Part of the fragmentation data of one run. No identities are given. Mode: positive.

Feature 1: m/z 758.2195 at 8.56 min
strong (>30%): 758.2200
medium (5-30%): 281.0515 341.0170 415.0357 429.0882 503.1078
weak (<5%): 147.0664 207.0343 221.0844 295.1004 299.0621 326.9669 355.0706 741.1948

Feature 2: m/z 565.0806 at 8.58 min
strong (>30%): 371.0539
medium (5-30%): 195.0359 310.9954 329.0078 565.0814

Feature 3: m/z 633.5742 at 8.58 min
strong (>30%): 615.6262 633.5805
medium (5-30%): 266.2845 267.2862
weak (<5%): 69.0732 195.0360 262.2542 263.2575 284.2951 614.6185 631.5936

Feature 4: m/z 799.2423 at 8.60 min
strong (>30%): 217.0185 411.0456 605.0756
medium (5-30%): 587.0543 781.0753

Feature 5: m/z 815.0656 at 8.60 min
strong (>30%): 427.0116 603.0272 621.0389 797.0579 815.0651
medium (5-30%): 184.0728 324.9060
weak (<5%): 445.0251

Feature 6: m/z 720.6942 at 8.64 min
strong (>30%): 579.5334 720.6995
medium (5-30%): 59.0653 184.0734 579.5135 579.5511 579.5780
weak (<5%): 253.2523

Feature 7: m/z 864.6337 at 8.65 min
strong (>30%): 670.6083 670.6368
medium (5-30%): 184.0801 195.0339 217.0202 621.4898 670.5259 670.6548 672.6260 688.6176 743.4698 782.5480 805.6144 806.5735

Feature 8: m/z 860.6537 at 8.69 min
strong (>30%): 860.6491
medium (5-30%): 195.0352 385.2714 476.3840 782.5471 800.4409 817.6292 825.6877
weak (<5%): 185.0793

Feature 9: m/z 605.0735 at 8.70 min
strong (>30%): 217.0177 411.0445
medium (5-30%): 587.0494 605.0648

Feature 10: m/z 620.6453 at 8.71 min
strong (>30%): 251.2584 264.2690 265.2721 266.2788 602.6112
medium (5-30%): 250.2546 252.2626 254.2915 268.2678 270.2719 282.2816 283.2862 355.3802 525.2297

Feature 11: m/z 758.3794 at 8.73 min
strong (>30%): 184.0739 758.3821
medium (5-30%): 281.0500 341.0158 355.0725 415.0325 429.0874 503.0973
weak (<5%): 184.0969 207.0394

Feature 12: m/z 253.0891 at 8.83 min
strong (>30%): 59.0645 116.9685 195.0365
medium (5-30%): 134.9789 253.0901

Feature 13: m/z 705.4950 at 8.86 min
strong (>30%): 705.4993
medium (5-30%): 453.2166 579.3560 672.6276
weak (<5%): 184.0737 327.0832 511.3089

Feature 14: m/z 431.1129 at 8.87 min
strong (>30%): 195.0347 237.0824
medium (5-30%): 116.9683 431.1117

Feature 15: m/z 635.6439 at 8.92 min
strong (>30%): 635.6448
medium (5-30%): 265.2728 266.2759 268.3039 269.3008 617.6415
weak (<5%): 252.2719 253.2779 254.2755 264.2686 267.2780 283.2818 284.2825 287.3113 605.6271 615.6162 617.5988 633.6698

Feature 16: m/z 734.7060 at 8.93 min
strong (>30%): 184.0731 439.3770 734.7058
medium (5-30%): 59.0634 435.3349 437.3458 437.3666 465.3980 489.3917 491.4131 517.4158 519.4393 545.4639 547.4692 573.4785 601.5093 609.2524 717.5898

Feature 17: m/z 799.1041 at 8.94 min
strong (>30%): 217.0180 411.0462
medium (5-30%): 587.0573 605.0728 799.1059
weak (<5%): 781.0895

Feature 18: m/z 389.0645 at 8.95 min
strong (>30%): 116.9687 195.0363
medium (5-30%): 371.0548 389.0655
weak (<5%): 134.9794

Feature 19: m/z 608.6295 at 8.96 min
strong (>30%): 608.6366
medium (5-30%): 268.2997 340.3608 590.6304 591.3572
weak (<5%): 133.0846 286.3129 309.2856 414.2702 429.3753 555.2581 573.5617 590.6049

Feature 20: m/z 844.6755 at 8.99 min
strong (>30%): 184.0721 195.0352 786.5968
medium (5-30%): 355.0690 415.0486 632.6317 659.5817 784.5959 785.5356
weak (<5%): 784.6765 800.7133

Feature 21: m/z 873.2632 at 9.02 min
strong (>30%): 873.2651
weak (<5%): 59.0614

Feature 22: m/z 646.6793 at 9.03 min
strong (>30%): 278.2844
medium (5-30%): 264.2677 266.2841 296.2946 616.6384 628.6373

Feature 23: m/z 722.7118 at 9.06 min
strong (>30%): 722.7109
medium (5-30%): 59.0641
weak (<5%): 369.3524 423.3309 425.3628 452.2195 463.3807 477.3956 491.4043 533.4409 581.5369 607.5569 646.6418 646.6712 704.6924 720.2121

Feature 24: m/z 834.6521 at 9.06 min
strong (>30%): 184.0732
medium (5-30%): 515.4050 535.4286 623.4966 651.5388 678.4626 746.5115 774.6008 775.5258 775.5724 800.6019 817.6225
weak (<5%): 629.5479 816.5660

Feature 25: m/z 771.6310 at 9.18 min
strong (>30%): 771.6381
medium (5-30%): 59.0626 184.0742 689.5790 711.5568 711.5996 730.4393
weak (<5%): 116.9680 125.0009 343.2281 369.3600 689.6680 706.4631 713.5511 713.5765 713.5972 754.5057

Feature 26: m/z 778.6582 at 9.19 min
strong (>30%): 473.3259 743.6207 778.6597
medium (5-30%): 221.0464 461.2952 491.3398 713.5705 725.6064 761.6398
weak (<5%): 193.0140 237.0430 741.2508

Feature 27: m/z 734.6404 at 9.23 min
strong (>30%): 734.6402
medium (5-30%): 184.0729 365.2072 369.3529 369.3704 699.6141
weak (<5%): 303.2346

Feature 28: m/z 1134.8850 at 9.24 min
strong (>30%): 1134.8823
medium (5-30%): 701.4954
weak (<5%): 195.0369 263.2352 357.2398 403.2449 419.2203 539.3670 557.3727 557.3868 1098.6104 1116.8898

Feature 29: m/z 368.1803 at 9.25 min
strong (>30%): 145.1000
medium (5-30%): 160.1245 160.1388

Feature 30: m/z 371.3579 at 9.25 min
strong (>30%): 116.9686 195.0359 329.0073 371.3578
medium (5-30%): 134.9783 184.8572 268.9502 310.9961 353.0421
weak (<5%): 114.9529 118.9849 159.0158 252.9537 295.0019 355.0616

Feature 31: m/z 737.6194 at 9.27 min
strong (>30%): 437.3622 438.3683 439.3806 440.3818 464.3778 492.4094 548.4743 576.5176 579.5391 604.5497 702.5759
medium (5-30%): 59.0640 369.3463 370.3577 431.2871 463.3737 604.5240 684.5690

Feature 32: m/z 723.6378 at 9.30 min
strong (>30%): 723.6398
medium (5-30%): 59.0645 663.4590
weak (<5%): 301.2125 319.2245 495.2558 551.3188 663.4372 687.5552

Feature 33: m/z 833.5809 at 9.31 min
strong (>30%): 184.0730 521.4518 574.4911 602.5204 649.5032 650.5210 650.5321 650.5657 737.4657 773.3702 773.4180 774.5118 774.5308 774.5711 774.5895 797.4009 815.6658
medium (5-30%): 601.5030

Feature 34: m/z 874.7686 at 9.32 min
strong (>30%): 874.7733
medium (5-30%): 184.0725 195.0372 555.4562 575.4995 577.5182 601.5141 619.4738 622.4103 668.4066 815.6058 856.7455
weak (<5%): 603.5312 603.5607 609.4943 749.4600 857.7161 857.7657

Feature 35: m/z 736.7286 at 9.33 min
strong (>30%): 431.2820 437.3625 439.3767 463.3786 575.5012 577.5178 603.5285 701.5760 736.7261
medium (5-30%): 178.9993 370.3552 435.3427 465.3827 549.4935 603.5460 701.6278 719.5230 719.5798

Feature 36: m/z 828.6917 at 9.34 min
strong (>30%): 828.6855
medium (5-30%): 184.0747 645.4833 769.4841
weak (<5%): 185.0822 369.2972 465.3970 481.4237 509.4662 523.4631 531.3951 534.4626 623.5153 645.5103 763.5055 811.6414

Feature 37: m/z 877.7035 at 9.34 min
strong (>30%): 184.0751 576.5454 578.5150 578.5269 590.5029 603.5262 604.5254 621.5021 801.6117 817.5616 817.6854 839.5297
medium (5-30%): 265.2469 672.6352

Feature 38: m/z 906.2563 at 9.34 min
strong (>30%): 906.2521
medium (5-30%): 341.0186 355.0678 429.0875
weak (<5%): 147.0687 207.0324 221.0812 266.9979 281.0532 295.1034 400.9764 415.0377 429.1214 503.1066 651.1448 889.2412

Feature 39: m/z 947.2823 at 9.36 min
strong (>30%): 947.2793
medium (5-30%): 59.0660

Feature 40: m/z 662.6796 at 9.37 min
strong (>30%): 662.6740
medium (5-30%): 266.2915 294.3130 644.6674
weak (<5%): 268.3032 284.2950 294.3249

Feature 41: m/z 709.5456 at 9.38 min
strong (>30%): 709.5505
medium (5-30%): 341.2056
weak (<5%): 123.1161 173.1339 201.1660 296.2314 369.3562 370.3495 495.2625 515.3076 515.4404 668.2581

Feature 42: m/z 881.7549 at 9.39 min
strong (>30%): 881.7508
medium (5-30%): 687.5590
weak (<5%): 184.0744 185.0780 195.0369 317.2107 597.4803 597.5016 599.4993 685.5408 685.5756 686.5484 686.5701 791.5472 792.5743 822.6420 863.7520 878.9296

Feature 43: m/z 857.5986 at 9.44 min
strong (>30%): 195.0363 857.5964
medium (5-30%): 116.9692 762.5073

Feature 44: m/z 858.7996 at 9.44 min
strong (>30%): 547.4719 549.4861
medium (5-30%): 184.0731 195.0359 575.5023 841.6865

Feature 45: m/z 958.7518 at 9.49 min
strong (>30%): 958.7460
medium (5-30%): 647.5089 649.5186 941.7218
weak (<5%): 337.2689 361.2690 599.5069 605.5477 613.4783 623.5076 637.4772 647.5441 671.4893 671.5022 763.6016 764.5670 881.5737 941.6946

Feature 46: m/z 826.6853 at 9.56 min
strong (>30%): 826.6812
medium (5-30%): 184.0723 507.4368
weak (<5%): 285.2354 339.2849 481.4315 505.4047 505.4196 505.4500 521.4551 569.4444 571.4622 625.5042 625.5420 808.5776 808.6088 808.7562 809.6710

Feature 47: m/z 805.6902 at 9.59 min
strong (>30%): 745.6177 805.6957
medium (5-30%): 59.0654 184.0750 474.3395 622.4846 745.4738 746.4857 769.6191 787.5794 787.6646 787.6968
weak (<5%): 223.0407 473.3343 475.3088 603.5232 727.6141 744.6218

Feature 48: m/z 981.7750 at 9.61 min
strong (>30%): 787.5966 896.6755 981.7645
medium (5-30%): 184.0737 207.0323 281.0539 282.0472 341.0148 355.0627 356.0714 429.0838 430.0877 503.1065 504.1022 785.5889 786.6082 899.6462 964.7338

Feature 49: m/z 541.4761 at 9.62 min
strong (>30%): 541.4806
weak (<5%): 121.1022 199.1486

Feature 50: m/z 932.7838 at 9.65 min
strong (>30%): 847.6765 915.7195 916.7068
medium (5-30%): 59.0640 285.2331 595.4744 597.4836 599.4963 603.5614 621.4856 622.4890 623.5151 633.5033 649.5113 676.2949 850.6813 872.6806 902.6448

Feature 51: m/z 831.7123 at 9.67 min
strong (>30%): 831.7089
weak (<5%): 59.0615 59.0706 184.0740 772.4792 814.6725 829.1116

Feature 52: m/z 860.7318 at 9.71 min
strong (>30%): 549.4854 551.5025 860.7251
medium (5-30%): 573.4882 577.5187 843.7049
weak (<5%): 545.4567 547.4742 587.4774

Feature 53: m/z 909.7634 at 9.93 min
strong (>30%): 909.7545
medium (5-30%): 899.7090
weak (<5%): 59.0636 563.4895 575.4958 587.5015 595.4639 615.5290 619.4500 639.2344 824.6674 849.5500 849.6849 851.7012 891.7393 892.7565 906.8042 906.8599

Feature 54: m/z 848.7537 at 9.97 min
strong (>30%): 848.7474
medium (5-30%): 547.4565 548.4767 549.4857 550.4849 551.4890 575.4997 576.4955 577.5085 831.7194
weak (<5%): 552.4949 573.4841 575.4816 602.5153 603.5173 604.5309 813.7133 827.7010

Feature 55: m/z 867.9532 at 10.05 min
strong (>30%): 578.5185 579.5245 580.5283 853.7183
medium (5-30%): 175.1476 261.2250 287.2402 313.2642 359.3236 550.4883 554.5123 575.4948 577.5004 587.5883 591.5220 597.4822 599.5160 617.5780

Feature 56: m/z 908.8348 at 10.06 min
strong (>30%): 575.4996 587.5013 589.5151 597.4826 599.4973 601.5135 611.4996 623.5003 635.4991 891.7360
medium (5-30%): 299.2353 337.2718 561.4865 609.4830 621.4832 873.7278 890.7332 890.8327

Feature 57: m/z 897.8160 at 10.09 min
strong (>30%): 597.4854 598.4893 599.5009 600.5040 601.5168 602.5198 880.7432
medium (5-30%): 261.2209 337.2729 339.2887 575.5001 576.5048 603.5291 604.5352 624.5029 626.5181 862.7315 894.9180

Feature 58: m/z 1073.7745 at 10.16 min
strong (>30%): 195.0359 879.7269 1073.7710
medium (5-30%): 116.9686 878.7167 927.7471 977.7651
weak (<5%): 878.7426 977.7287

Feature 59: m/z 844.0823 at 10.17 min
strong (>30%): 231.1983 237.2423 264.2655 509.4600 537.5005 578.5309 632.0016
medium (5-30%): 151.0733 184.0724 560.5598

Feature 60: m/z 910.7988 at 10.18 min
strong (>30%): 613.5170 892.8417 893.7587
medium (5-30%): 264.2666 563.4963 575.5067 587.5011 589.5172 597.4846 599.5015 601.5167 610.5892 611.5078 612.6088 615.5346 625.5120 630.6155 651.5267

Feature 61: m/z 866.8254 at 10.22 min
strong (>30%): 866.8292
medium (5-30%): 264.2686 586.5909
weak (<5%): 236.2379 250.2519 262.2535 340.3558 364.3547 551.5078 584.5746 610.5850 612.6091 864.0169

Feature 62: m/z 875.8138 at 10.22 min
strong (>30%): 575.4949 576.5027 577.5079 578.5128 600.5048 601.5079 602.5119 858.7492
medium (5-30%): 574.4905 579.5226 580.5284 599.5042 603.5248 604.5273 840.7374

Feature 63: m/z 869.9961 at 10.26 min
strong (>30%): 561.4850 563.5016 575.4986 587.5020 601.5159
medium (5-30%): 263.2395 265.2573 573.4897 589.5085 589.5312 591.5286 599.4974 843.7373 851.7415
weak (<5%): 225.2218 543.4642 577.5159

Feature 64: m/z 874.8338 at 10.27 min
strong (>30%): 574.4882 575.4962 576.5038 577.5104 578.5198 579.5231 600.5051 601.5084 857.7472
medium (5-30%): 261.2214 262.2244 340.2926 573.4822 599.4999 602.5202 603.5223 605.5401 839.7363

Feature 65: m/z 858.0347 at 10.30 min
strong (>30%): 523.4702 549.4843 577.5172
medium (5-30%): 551.4981 575.4854 578.5190 600.5054 601.5151 839.7264
weak (<5%): 239.2340 287.2411

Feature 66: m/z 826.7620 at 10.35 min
strong (>30%): 826.7673
medium (5-30%): 184.0691 526.4753 527.4850 551.5032 552.4946 553.5084 554.5214 580.5160 581.5327
weak (<5%): 550.4912 579.5274 609.5727

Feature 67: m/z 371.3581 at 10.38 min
strong (>30%): 116.9686 195.0354 329.0083 371.3578
medium (5-30%): 161.1362 184.8544 266.9925 268.9464 310.9963 353.0452
weak (<5%): 118.9848 147.1199 148.1195 289.2816 294.9941 311.0182

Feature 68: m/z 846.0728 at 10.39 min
strong (>30%): 563.5095 575.5001 587.6033 827.7051
medium (5-30%): 264.2667

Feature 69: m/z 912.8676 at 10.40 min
strong (>30%): 591.5309 601.5163 603.5308 613.5165 615.5322 894.8621 895.7734
medium (5-30%): 264.2685 265.2516 339.2877 563.5032 589.5165 599.5002 625.5181 627.5324 632.6339 639.5321 883.7675

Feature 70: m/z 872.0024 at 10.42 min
strong (>30%): 262.2534 263.2569 264.2691 574.4966 587.5898 601.5135 614.6082
medium (5-30%): 195.0353 236.2370 237.2365 237.2528 265.2744 537.4861 599.5165 854.7664

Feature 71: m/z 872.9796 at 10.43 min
strong (>30%): 575.5054 599.5002
medium (5-30%): 263.2360 268.2737 551.5091 573.4781 573.5018 577.4897 577.5186 601.5172 605.5532 616.5983 855.7402 869.9918
weak (<5%): 250.2520 313.2617 551.4914 601.5706

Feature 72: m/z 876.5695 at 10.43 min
strong (>30%): 575.5007 576.5052 577.5125 578.5204 579.5234 601.5156 602.5187 603.5248
medium (5-30%): 604.5353 605.5453 858.7575 859.7610 874.7807
weak (<5%): 263.2357

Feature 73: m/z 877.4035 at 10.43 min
strong (>30%): 576.5070 577.5076 578.5195 579.5251 602.5193 603.5236
medium (5-30%): 265.2574 575.5005 601.5172 604.5255 604.5496 605.5393 859.7635
weak (<5%): 578.5570 860.7579 875.7901

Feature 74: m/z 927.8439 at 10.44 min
strong (>30%): 601.5162 602.5199 627.5322 628.5357 629.5468 630.5505 910.7885
medium (5-30%): 578.5176 579.5231 580.5213 599.4997 600.5059 603.5330 604.5362 605.5380 606.5403 626.5162 892.7823

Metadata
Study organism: Homo sapiens/Rattus norvegicus
Method: QTOF positive mode
Dataset: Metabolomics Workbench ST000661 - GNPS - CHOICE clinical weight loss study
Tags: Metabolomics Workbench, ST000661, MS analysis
